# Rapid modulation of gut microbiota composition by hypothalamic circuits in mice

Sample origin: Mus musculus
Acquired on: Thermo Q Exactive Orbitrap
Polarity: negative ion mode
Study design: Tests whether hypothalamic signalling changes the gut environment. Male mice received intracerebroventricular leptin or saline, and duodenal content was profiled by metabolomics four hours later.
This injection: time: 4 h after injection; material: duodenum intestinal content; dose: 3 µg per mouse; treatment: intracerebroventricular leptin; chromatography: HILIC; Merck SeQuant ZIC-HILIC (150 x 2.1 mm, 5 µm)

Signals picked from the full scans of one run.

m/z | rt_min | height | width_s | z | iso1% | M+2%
91.0269 | 17.89 | 2.6e5 | 39 | - | - | -
102.0205 | 17.94 | 5.0e4 | 103 | - | - | -
136.0528 | 17.94 | 3.0e4 | 45 | - | - | -
91.0149 | 18.00 | 1.5e5 | 23 | - | - | -
229.0052 | 18.00 | 8.2e4 | 36 | - | - | -
342.1414 | 18.00 | 4.9e4 | 13 | - | - | -
257.8193 | 18.00 | 3.6e4 | 65 | - | - | -
82.9466 | 18.05 | 5.8e4 | 65 | - | - | -
179.0572 | 18.05 | 3.2e4 | 77 | - | - | -
171.0075 | 18.05 | 3.1e4 | 19 | - | - | -
145.0881 | 18.05 | 3.0e4 | 32 | - | - | -
274.1519 | 18.11 | 1.8e5 | 13 | - | - | -
147.9713 | 18.11 | 2.5e4 | 61 | - | - | -
91.0285 | 18.16 | 2.3e5 | 23 | - | - | -
114.0208 | 18.16 | 3.6e4 | 19 | - | - | -
224.0419 | 18.16 | 2.8e4 | 26 | - | - | -
90.9803 | 18.21 | 2.6e5 | 13 | - | - | -
303.1674 | 18.21 | 4.8e4 | 23 | - | - | -
216.1359 | 18.27 | 1.7e5 | 16 | - | - | -
229.0059 | 18.27 | 7.1e4 | 45 | - | - | -
375.2755 | 18.27 | 6.9e4 | 36 | - | - | -
243.0097 | 18.27 | 4.5e4 | 58 | - | - | -
208.9741 | 18.27 | 4.0e4 | 26 | - | - | -
130.9934 | 18.27 | 3.5e4 | 39 | - | - | -
84.0097 | 18.27 | 3.4e4 | 42 | - | - | -
187.0985 | 18.27 | 2.7e4 | 32 | - | - | -
175.9695 | 18.27 | 2.5e4 | 26 | - | - | -
163.8741 | 18.27 | 2.2e4 | 23 | - | - | -
90.9934 | 18.32 | 1.3e5 | 39 | - | - | -
191.9295 | 18.32 | 3.6e4 | 19 | - | - | -
162.8952 | 18.32 | 2.9e4 | 55 | - | - | -
121.0055 | 18.32 | 2.8e4 | 35 | - | - | -
142.9973 | 18.37 | 3.9e4 | 103 | - | - | -
453.3038 | 18.37 | 3.1e4 | 48 | - | - | -
246.1459 | 18.43 | 4.4e5 | 16 | - | - | -
91.0289 | 18.43 | 2.3e5 | 16 | - | - | -
314.1334 | 18.43 | 9.2e4 | 13 | - | - | -
570.2277 | 18.43 | 7.5e4 | 16 | - | - | -
201.1250 | 18.43 | 3.6e4 | 16 | - | - | -
157.9718 | 18.43 | 3.2e4 | 32 | - | - | -
187.1095 | 18.43 | 3.2e4 | 52 | - | - | -
90.9811 | 18.54 | 3.5e5 | 45 | - | - | -
228.9992 | 18.54 | 1.7e5 | 26 | - | - | -
202.1206 | 18.54 | 8.0e4 | 16 | - | - | -
129.0318 | 18.54 | 3.8e4 | 174 | - | - | -
73.9707 | 18.54 | 1.9e4 | 19 | - | - | -
91.0281 | 18.59 | 3.5e5 | 22 | - | - | -
92.0107 | 18.59 | 8.3e4 | 32 | - | - | -
147.0310 | 18.59 | 3.1e4 | 42 | - | - | -
264.9343 | 18.64 | 3.1e4 | 87 | - | - | -
173.0100 | 18.64 | 2.9e4 | 45 | - | - | -
172.0988 | 18.70 | 3.0e4 | 45 | - | - | -
154.9200 | 18.70 | 2.9e4 | 22 | - | - | -
113.0258 | 18.75 | 5.3e4 | 106 | - | - | -
262.9895 | 18.75 | 4.1e4 | 29 | - | - | -
68.9958 | 18.86 | 3.5e5 | 13 | - | - | -
627.2507 | 18.91 | 3.5e4 | 26 | - | - | -
232.1305 | 18.96 | 1.3e5 | 16 | - | - | -
107.9951 | 19.02 | 5.9e4 | 280 | - | - | -
92.9286 | 19.02 | 5.9e4 | 126 | - | - | -
304.2361 | 19.02 | 3.7e4 | 110 | - | - | -
171.9874 | 19.02 | 3.6e4 | 100 | - | - | -
219.0150 | 19.02 | 3.4e4 | 100 | - | - | -
286.9506 | 19.02 | 3.2e4 | 61 | - | - | -
208.9742 | 19.02 | 3.2e4 | 19 | - | - | -
265.8772 | 19.02 | 2.8e4 | 42 | - | - | -
136.9111 | 19.07 | 4.9e4 | 145 | - | - | -
126.0210 | 19.07 | 3.7e4 | 77 | - | - | -
153.0317 | 19.07 | 3.0e4 | 42 | - | - | -
134.0009 | 19.12 | 2.9e4 | 29 | - | - | -
187.0985 | 19.12 | 2.3e4 | 42 | - | - | -
132.8691 | 19.18 | 5.7e5 | 252 | - | - | -
84.0097 | 19.18 | 3.8e4 | 19 | - | - | -
333.9383 | 19.18 | 3.5e4 | 32 | - | - | -
224.0416 | 19.18 | 2.2e4 | 39 | - | - | -
87.0094 | 19.23 | 4.3e5 | 515 | - | - | -
197.8528 | 19.23 | 4.0e5 | 23 | 1 | 6 | 44
245.8948 | 19.23 | 8.6e4 | 77 | - | - | -
201.8485 | 19.23 | 6.9e4 | 26 | - | - | -
173.9663 | 19.23 | 4.3e4 | 23 | - | - | -
213.9172 | 19.23 | 3.7e4 | 29 | - | - | -
90.9748 | 19.23 | 3.0e4 | 55 | - | - | -
170.8343 | 19.29 | 6.4e5 | 23 | - | - | -
168.8372 | 19.29 | 4.6e5 | 23 | - | - | -
195.8559 | 19.29 | 3.5e5 | 23 | - | - | -
172.8309 | 19.29 | 3.4e5 | 23 | - | - | -
90.9804 | 19.29 | 2.8e5 | 23 | - | - | -
186.8983 | 19.29 | 1.6e5 | 100 | - | - | -
174.8297 | 19.29 | 1.3e5 | 19 | - | - | -
262.9895 | 19.29 | 2.7e4 | 32 | - | - | -
176.8269 | 19.34 | 4.9e4 | 23 | - | - | -
142.9763 | 19.34 | 3.1e4 | 29 | - | - | -
128.8793 | 19.39 | 4.4e4 | 274 | - | - | -
254.0154 | 19.39 | 4.1e4 | 32 | - | - | -
170.9453 | 19.39 | 4.0e4 | 155 | - | - | -
172.9423 | 19.39 | 3.7e4 | 106 | - | - | -
125.0368 | 19.39 | 3.6e4 | 80 | - | - | -
181.9481 | 19.45 | 7.2e4 | 220 | - | - | -
159.9664 | 19.45 | 6.3e4 | 39 | - | - | -
157.8845 | 19.45 | 4.5e4 | 42 | - | - | -
